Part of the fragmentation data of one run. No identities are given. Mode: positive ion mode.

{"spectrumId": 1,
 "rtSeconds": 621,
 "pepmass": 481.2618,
 "Mz": [163.113, 163.153, 168.147, 173.098, 254.103, 423.211, 461.434, 479.205, 479.250, 481.262],
 "ab": [73, 79, 97, 70, 168, 73, 93, 75, 110, 1000]}

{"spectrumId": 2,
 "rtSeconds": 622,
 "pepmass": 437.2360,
 "Mz": [119.051, 121.101, 129.072, 145.103, 231.083, 268.116, 281.076, 297.181, 368.243, 437.236],
 "ab": [87, 106, 119, 98, 85, 107, 102, 90, 95, 1000]}

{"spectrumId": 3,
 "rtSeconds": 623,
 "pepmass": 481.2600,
 "Mz": [97.061, 97.100, 129.133, 133.105, 221.077, 247.076, 315.193, 462.463, 479.256, 481.262],
 "ab": [67, 66, 66, 66, 66, 70, 66, 103, 82, 1000]}

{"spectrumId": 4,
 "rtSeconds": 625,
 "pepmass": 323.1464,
 "Mz": [109.107, 133.976, 149.043, 172.102, 216.022, 251.132, 260.010, 278.027, 308.035, 323.145],
 "ab": [149, 172, 140, 190, 172, 163, 213, 310, 161, 1000]}

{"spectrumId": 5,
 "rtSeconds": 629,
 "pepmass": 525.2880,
 "Mz": [130.168, 154.133, 190.142, 191.185, 415.449, 438.256, 445.405, 522.264, 523.266, 525.287],
 "ab": [132, 117, 107, 115, 139, 107, 112, 130, 120, 1000]}

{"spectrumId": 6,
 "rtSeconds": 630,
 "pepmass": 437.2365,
 "Mz": [101.063, 105.069, 109.102, 115.111, 119.073, 186.113, 187.147, 268.114, 364.268, 437.235],
 "ab": [334, 147, 263, 131, 132, 290, 129, 209, 132, 1000]}

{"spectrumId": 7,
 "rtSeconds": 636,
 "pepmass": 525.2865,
 "Mz": [90.994, 133.105, 151.127, 155.142, 206.044, 261.100, 293.168, 358.811, 504.488, 525.290],
 "ab": [136, 141, 157, 147, 138, 130, 136, 134, 122, 1000]}

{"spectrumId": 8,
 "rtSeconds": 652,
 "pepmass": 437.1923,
 "Mz": [81.068, 95.083, 153.127, 175.146, 186.115, 188.121, 255.174, 389.156, 435.430, 437.186],
 "ab": [242, 253, 341, 229, 467, 307, 239, 276, 225, 1000]}

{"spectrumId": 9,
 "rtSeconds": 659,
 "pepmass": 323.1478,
 "Mz": [115.970, 172.094, 189.004, 215.891, 228.891, 256.887, 281.198, 290.021, 308.030, 323.148],
 "ab": [146, 192, 121, 163, 161, 179, 121, 166, 141, 1000]}

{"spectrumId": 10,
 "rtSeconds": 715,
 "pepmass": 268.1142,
 "Mz": [87.044, 100.074, 101.060, 115.967, 116.048, 142.960, 172.097, 186.110, 225.151, 225.860],
 "ab": [241, 129, 1000, 129, 116, 109, 131, 298, 156, 107]}

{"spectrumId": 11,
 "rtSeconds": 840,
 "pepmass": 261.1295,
 "Mz": [87.042, 120.022, 137.059, 147.005, 159.017, 162.130, 178.123, 179.108, 220.116, 261.129],
 "ab": [94, 117, 104, 93, 94, 119, 102, 140, 96, 1000]}

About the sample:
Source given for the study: environmental samples
Mass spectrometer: maXis
Preparation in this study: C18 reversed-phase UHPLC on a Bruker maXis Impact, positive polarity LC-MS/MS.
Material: bacterial isolate
Setting: cave
Title: Cave Bacteria Metabolic Profiling
